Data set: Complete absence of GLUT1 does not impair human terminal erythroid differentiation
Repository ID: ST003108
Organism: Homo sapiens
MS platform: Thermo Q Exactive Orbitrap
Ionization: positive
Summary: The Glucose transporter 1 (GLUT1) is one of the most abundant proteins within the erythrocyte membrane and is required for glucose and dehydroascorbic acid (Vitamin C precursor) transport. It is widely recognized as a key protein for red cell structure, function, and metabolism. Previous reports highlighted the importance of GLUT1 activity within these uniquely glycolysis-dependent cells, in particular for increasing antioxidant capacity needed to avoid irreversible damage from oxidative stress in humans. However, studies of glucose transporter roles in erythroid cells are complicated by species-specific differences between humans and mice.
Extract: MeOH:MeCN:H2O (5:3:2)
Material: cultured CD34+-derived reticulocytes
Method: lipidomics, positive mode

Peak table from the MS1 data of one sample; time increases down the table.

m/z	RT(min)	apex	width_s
390.212	3.97	3.3e4	80
155.070	3.97	3.0e4	77
277.180	3.97	2.7e4	63
225.185	3.97	2.5e4	86
312.326	3.97	2.0e4	17
205.004	3.99	4.9e4	80
346.186	3.99	2.6e4	61
161.096	4.02	8.3e4	95
432.246	4.02	3.8e4	78
281.247	4.02	3.5e4	99
508.291	4.02	2.9e4	18
499.246	4.02	2.6e4	23
231.159	4.02	2.6e4	41
173.117	4.02	2.4e4	38
135.117	4.02	2.2e4	13
285.206	4.02	2.1e4	9
133.101	4.02	2.0e4	12
139.112	4.04	4.3e4	87
261.148	4.04	3.2e4	100
242.139	4.04	3.0e4	76
320.170	4.04	2.2e4	16
239.225	4.06	7.7e4	66
438.275	4.06	6.6e4	81
165.091	4.06	4.9e4	91
214.144	4.06	3.4e4	93
464.373	4.06	2.9e4	51
211.096	4.06	2.8e4	78
309.206	4.06	2.8e4	81
285.298	4.10	1.3e5	78
193.122	4.10	5.8e4	104
720.410	4.10	4.4e4	84
243.123	4.10	3.0e4	72
467.243	4.10	2.9e4	64
209.108	4.10	2.4e4	12
139.075	4.12	6.9e4	90
437.238	4.12	6.5e4	80
257.139	4.12	3.2e4	84
244.154	4.12	2.3e4	16
432.260	4.12	2.1e4	16
490.316	4.15	5.2e4	80
